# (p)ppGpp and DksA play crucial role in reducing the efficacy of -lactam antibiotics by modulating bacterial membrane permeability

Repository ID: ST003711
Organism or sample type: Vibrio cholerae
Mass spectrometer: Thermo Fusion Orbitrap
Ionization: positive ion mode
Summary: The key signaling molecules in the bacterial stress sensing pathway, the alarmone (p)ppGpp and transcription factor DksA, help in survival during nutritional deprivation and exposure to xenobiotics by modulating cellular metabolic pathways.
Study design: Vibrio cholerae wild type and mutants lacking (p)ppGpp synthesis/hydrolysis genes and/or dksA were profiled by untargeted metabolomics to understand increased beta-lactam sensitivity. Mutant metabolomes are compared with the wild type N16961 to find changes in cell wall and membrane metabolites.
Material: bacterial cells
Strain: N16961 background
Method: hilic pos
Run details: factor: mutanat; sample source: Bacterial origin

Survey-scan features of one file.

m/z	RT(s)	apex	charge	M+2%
86.060	303	6.2e3	-	-
491.902	303	5.7e3	-	-
248.186	303	5.6e3	-	-
664.457	303	5.4e3	-	-
166.123	305	6.8e4	-	-
314.208	305	2.3e4	-	-
333.986	305	2.2e4	-	-
374.229	305	1.6e4	-	-
407.918	305	1.5e4	-	-
409.916	305	9.5e3	-	-
170.096	305	9.2e3	-	-
335.983	305	7.9e3	-	-
221.138	305	5.7e3	-	-
117.139	307	1.8e4	-	-
167.082	307	9.2e3	-	-
122.097	307	9.1e3	-	-
798.782	307	8.5e3	-	-
880.502	307	8.0e3	-	-
861.570	307	7.1e3	-	-
836.646	307	7.0e3	-	-
316.187	307	7.0e3	-	-
822.669	307	6.4e3	-	-
863.568	307	5.7e3	-	-
146.081	307	5.4e3	-	-
777.852	307	5.4e3	-	-
336.691	309	5.7e4	-	-
167.118	309	3.0e4	-	-
115.087	309	3.0e4	-	-
100.112	309	2.0e4	-	-
116.891	309	1.9e4	-	-
139.915	309	1.6e4	-	-
452.608	309	1.6e4	-	-
378.675	309	1.5e4	-	-
340.686	309	1.5e4	-	-
363.710	309	1.3e4	-	-
170.854	309	1.2e4	-	-
192.175	309	1.0e4	-	-
300.138	309	7.3e3	-	-
600.473	309	7.1e3	-	-
172.851	309	6.8e3	-	-
817.714	309	6.8e3	-	-
178.123	309	6.7e3	-	-
266.753	309	6.5e3	-	-
112.076	309	5.9e3	-	-
124.087	309	5.6e3	-	-
73.076	309	5.3e3	-	-
866.526	309	5.3e3	-	-
262.758	310	6.2e4	-	-
320.717	310	4.3e4	-	-
338.688	310	4.1e4	-	-
410.623	310	3.6e4	-	-
394.649	310	3.3e4	-	-
412.621	310	3.2e4	-	-
246.784	310	3.1e4	-	-
244.787	310	3.1e4	-	-
264.755	310	2.6e4	-	-
517.143	310	1.8e4	-	-
472.576	310	1.7e4	-	-
488.551	310	1.7e4	-	-
546.509	310	1.6e4	-	-
380.672	310	1.3e4	-	-
225.196	310	1.3e4	-	-
134.118	310	1.2e4	-	-
562.483	310	1.2e4	-	-
166.107	310	1.1e4	-	-
289.777	310	1.1e4	-	-
634.418	310	1.0e4	-	-
530.535	310	9.2e3	-	-
374.656	310	8.1e3	-	-
125.107	310	7.4e3	-	-
490.548	310	6.1e3	-	-
842.637	310	6.0e3	-	-
370.661	310	5.8e3	-	-
622.439	310	5.6e3	-	-
382.670	310	5.5e3	-	-
847.594	310	5.2e3	-	-
260.761	312	5.7e4	-	-
144.102	312	5.3e4	-	-
479.187	312	4.9e4	-	-
300.192	312	3.4e4	1	-
470.579	312	3.1e4	-	-
159.113	312	3.0e4	-	-
472.349	312	1.8e4	-	-
141.102	312	1.8e4	-	-
248.781	312	1.3e4	-	-
558.488	312	1.2e4	-	-
213.847	312	1.1e4	-	-
298.726	312	8.8e3	-	-
361.712	312	8.6e3	-	-
437.642	312	7.7e3	-	-
302.746	312	7.2e3	-	-
300.723	312	6.1e3	-	-
200.184	312	5.8e3	-	-
843.599	312	5.7e3	-	-
207.159	312	5.6e3	-	-
520.524	312	5.5e3	-	-
522.521	312	5.5e3	-	-
908.384	312	5.3e3	-	-
473.265	314	8.2e4	-	-
334.693	314	4.0e4	-	-
186.828	314	2.8e4	-	-
140.068	314	1.9e4	-	-
188.825	314	1.7e4	-	-
414.618	314	1.6e4	-	-
454.605	314	1.5e4	-	-
398.644	314	1.4e4	-	-
466.584	314	1.4e4	-	-
618.444	314	1.4e4	-	-
434.313	314	1.2e4	-	-
620.442	314	1.2e4	-	-
224.793	314	1.1e4	-	-
324.711	314	1.0e4	-	-
347.736	314	1.0e4	-	-
345.739	314	7.9e3	-	-
296.729	314	7.0e3	-	-
432.614	314	6.4e3	-	-
506.547	314	6.3e3	-	-
504.549	314	6.0e3	-	-
606.465	314	5.3e3	-	-
260.161	316	3.7e4	-	-
113.107	316	3.0e4	-	-
486.553	316	2.5e4	-	-
484.556	316	2.5e4	-	-
322.714	316	2.4e4	-	-
392.652	316	2.0e4	-	-
544.512	316	1.9e4	-	-
481.400	316	1.9e4	1	-
408.626	316	1.8e4	-	-
542.514	316	1.5e4	-	-
158.040	316	1.3e4	-	-
304.743	316	1.3e4	-	-
528.538	316	1.3e4	-	-
526.540	316	1.1e4	-	-
482.559	316	1.1e4	-	-
636.416	316	9.2e3	-	-
616.447	316	9.0e3	-	-
692.377	316	8.7e3	-	-
548.506	316	7.8e3	-	-
495.601	316	7.6e3	-	-
540.517	316	7.5e3	-	-
282.752	316	7.0e3	-	-
309.247	316	6.4e3	-	-
497.598	316	6.3e3	-	-
511.575	316	6.2e3	-	-
419.671	316	6.0e3	-	-
102.037	318	5.0e4	-	-
468.582	318	3.0e4	-	-
396.647	318	2.9e4	-	-
104.053	318	2.9e4	-	-
318.720	318	2.9e4	-	-
225.970	318	1.5e4	-	-
287.780	318	1.4e4	-	-
299.903	318	1.3e4	-	-
156.984	318	1.2e4	-	-
298.116	318	1.1e4	-	-
283.929	318	1.0e4	-	-
372.658	318	1.0e4	-	-
189.890	318	1.0e4	-	-
602.470	318	9.9e3	-	-
313.114	318	9.5e3	-	-
456.602	318	8.7e3	-	-
604.468	318	7.5e3	-	-
678.400	318	7.3e3	-	-
446.591	318	7.2e3	-	-
246.840	318	6.7e3	-	-
102.055	318	6.7e3	-	-
120.048	319	1.1e4	-	-
222.796	319	1.0e4	-	-
151.097	319	8.4e3	-	-
219.134	319	7.9e3	-	-
611.185	319	6.3e3	-	-
427.378	319	5.3e3	-	-
148.043	321	5.9e4	-	-
152.107	321	9.6e3	-	-
754.586	321	9.1e3	-	-
682.651	321	8.8e3	-	-
273.167	321	6.0e3	-	-
606.976	323	7.6e4	-	-
199.001	323	7.4e4	-	-
470.835	323	5.5e4	-	-
472.832	323	4.7e4	-	-
98.984	323	4.6e4	-	-
591.002	323	4.4e4	-	-
454.861	323	4.1e4	-	-
173.985	323	3.9e4	-	-
456.858	323	3.8e4	-	-
200.997	323	3.3e4	-	-
680.909	323	3.1e4	-	-
530.791	323	3.0e4	-	-
528.793	323	2.3e4	-	-
604.723	323	2.1e4	-	-
423.921	323	1.8e4	-	-
162.076	323	1.7e4	-	-
548.762	323	1.6e4	-	-
162.113	323	1.6e4	-	-
474.830	323	1.5e4	-	-
134.081	323	1.4e4	-	-
694.630	323	1.2e4	-	-
79.990	323	1.2e4	-	-
358.937	323	1.2e4	-	-
157.975	323	1.1e4	-	-
618.700	323	1.1e4	-	-
400.898	323	8.1e3	-	-
662.682	323	7.8e3	-	-
188.128	323	7.2e3	-	-
230.096	323	6.0e3	-	-
75.100	323	5.7e3	-	-
380.928	325	6.3e4	-	-
398.900	325	5.7e4	-	-
173.021	325	4.8e4	-	-
546.765	325	2.8e4	-	-
570.917	325	2.4e4	-	-
544.767	325	2.3e4	-	-
588.927	325	1.8e4	-	-
620.697	325	1.7e4	-	-
269.161	325	1.6e4	-	-
285.005	325	1.5e4	-	-
291.022	325	1.4e4	-	-
611.944	325	1.0e4	-	-
382.982	325	8.3e3	-	-
512.819	325	8.2e3	-	-
590.747	325	5.8e3	-	-
257.248	325	5.8e3	-	-
360.213	326	3.2e4	1	-
189.123	326	2.4e4	-	-
606.721	326	1.7e4	-	-
678.656	326	1.4e4	-	-
602.726	326	1.4e4	-	-
622.695	326	1.2e4	-	-
680.653	326	1.1e4	-	-
588.749	326	1.0e4	-	-
317.182	326	9.2e3	-	-
752.588	326	9.1e3	-	-
696.627	326	9.1e3	-	-
333.177	326	8.2e3	-	-
398.169	326	7.4e3	-	-
199.180	328	3.7e4	-	-
239.106	328	3.3e4	-	-
479.187	328	2.1e4	-	-
138.055	328	1.4e4	-	-
118.123	328	1.0e4	-	-
517.143	328	9.9e3	-	-
376.678	328	7.3e3	-	-
430.617	328	6.0e3	-	-
148.097	330	4.4e4	-	-
394.649	330	3.1e4	-	-
148.060	330	3.0e4	-	-
688.156	330	2.7e4	-	-
396.647	330	2.6e4	-	-
155.082	330	2.0e4	-	-
560.486	330	1.6e4	-	-
130.086	330	1.2e4	-	-
526.541	330	1.1e4	-	-
123.092	330	6.6e3	-	-
374.656	330	6.5e3	-	-
172.851	330	6.4e3	-	-
193.998	332	3.0e4	-	-
470.579	332	2.7e4	-	-
468.582	332	2.3e4	-	-
484.556	332	2.0e4	-	-
417.235	332	1.8e4	-	-
178.024	332	1.1e4	-	-
530.535	332	8.8e3	-	-
634.418	332	7.8e3	-	-
448.588	332	7.5e3	-	-
134.063	332	7.3e3	-	-
278.196	332	6.5e3	-	-
414.215	332	6.4e3	-	-
474.574	332	6.4e3	-	-
456.603	332	6.3e3	-	-
271.806	332	6.1e3	-	-
215.139	334	6.9e4	1	-
286.176	334	2.7e4	-	-
202.144	334	1.6e4	-	-
246.145	334	1.3e4	-	-
266.114	334	9.6e3	-	-
150.055	334	9.6e3	-	-
185.995	334	8.9e3	-	-
452.322	334	7.6e3	-	-
525.281	334	6.8e3	-	-
134.060	334	6.6e3	-	-
364.137	334	6.2e3	-	-
136.076	335	5.5e4	-	-
165.055	335	5.3e4	-	-
199.108	335	4.1e4	-	-
346.197	335	2.2e4	-	-
148.039	335	1.9e4	-	-
203.022	335	1.6e4	-	-
257.993	335	1.4e4	-	-
153.102	335	1.2e4	-	-
223.119	335	1.2e4	-	-
123.044	335	1.0e4	-	-
232.001	335	8.6e3	-	-
117.114	335	5.5e3	-	-
206.048	337	4.7e4	-	-
532.788	337	1.4e4	-	-
127.087	337	9.0e3	-	-
300.202	337	7.7e3	-	-
89.060	337	5.2e3	-	-
569.020	339	6.9e4	-	-
606.976	339	4.8e4	-	-
175.144	339	4.1e4	-	-
70.065	339	4.0e4	-	-
99.092	339	3.5e4	-	-
173.021	339	3.5e4	-	-
162.113	339	3.4e4	-	-
591.002	339	3.2e4	-	-
98.984	339	3.2e4	-	-
382.926	339	2.6e4	-	-
680.909	339	2.1e4	-	-
213.207	339	1.8e4	-	-
191.982	339	1.4e4	-	-
134.118	339	1.4e4	-	-
364.954	339	1.2e4	-	-
142.086	339	9.7e3	-	-
407.947	339	9.3e3	-	-
440.884	339	8.3e3	-	-
157.097	339	7.8e3	-	-
146.165	341	3.9e4	-	-
204.159	341	2.2e4	-	-
174.149	341	1.3e4	-	-
316.187	341	1.2e4	-	-
112.979	341	9.1e3	-	-
235.190	341	6.9e3	-	-
185.021	341	6.7e3	-	-
323.007	341	6.5e3	-	-
227.223	342	1.7e4	-	-
199.039	342	1.6e4	-	-
184.144	342	1.5e4	-	-
184.045	342	1.0e4	-	-
166.052	342	9.7e3	-	-
213.934	342	9.4e3	-	-
202.969	342	8.9e3	-	-
175.108	342	5.7e3	-	-
165.051	344	7.2e4	1	17
218.943	344	6.8e4	-	-
166.134	344	4.0e4	-	-
96.922	344	2.4e4	-	-
86.097	344	2.0e4	-	-
220.902	344	1.0e4	-	-
178.036	344	9.3e3	-	-
618.445	344	8.7e3	-	-
248.838	344	7.4e3	-	-
170.129	344	7.3e3	-	-
143.995	344	7.1e3	-	-
347.736	344	7.0e3	-	-
268.831	344	6.9e3	-	-
214.963	344	6.0e3	-	-
464.851	344	5.7e3	-	-
636.416	344	5.5e3	-	-
374.656	344	5.4e3	-	-
495.601	344	5.4e3	-	-
176.023	344	5.3e3	-	-
474.574	344	5.3e3	-	-
114.894	346	5.5e4	-	-
196.952	346	4.9e4	-	-
122.925	346	3.0e4	-	-
98.975	346	2.2e4	-	-
468.582	346	2.1e4	-	-
486.553	346	2.0e4	-	-
142.035	346	1.9e4	-	-
174.160	346	1.6e4	-	-
177.087	346	1.3e4	-	-
154.005	346	1.2e4	-	-
145.097	346	1.1e4	-	-
199.192	346	1.0e4	-	-
270.885	346	1.0e4	-	-
316.920	346	1.0e4	-	-
169.037	346	9.5e3	-	-
526.540	346	9.2e3	-	-
616.447	346	8.4e3	-	-
283.225	346	7.4e3	-	-
372.947	346	7.2e3	-	-
302.746	346	7.2e3	-	-
316.959	346	7.1e3	-	-
344.818	346	7.0e3	-	-
374.686	346	6.6e3	-	-
602.470	346	6.6e3	-	-
306.740	346	6.0e3	-	-
101.096	346	5.9e3	-	-
172.908	346	5.7e3	-	-
254.911	346	5.4e3	-	-
329.173	346	5.3e3	-	-
158.013	348	7.8e4	-	-
314.988	348	3.2e4	-	-
216.226	348	2.3e4	-	-
278.956	348	1.7e4	-	-
338.981	348	1.5e4	-	-
299.014	348	1.2e4	-	-
124.024	348	1.2e4	-	-
388.921	348	1.2e4	-	-
380.673	348	1.1e4	-	-
300.753	348	1.1e4	-	-
217.118	348	9.7e3	-	-
84.081	348	9.0e3	-	-
264.073	348	9.0e3	-	-
139.148	348	7.9e3	-	-
363.710	348	7.8e3	-	-
205.086	348	7.7e3	-	-
390.918	348	7.0e3	-	-
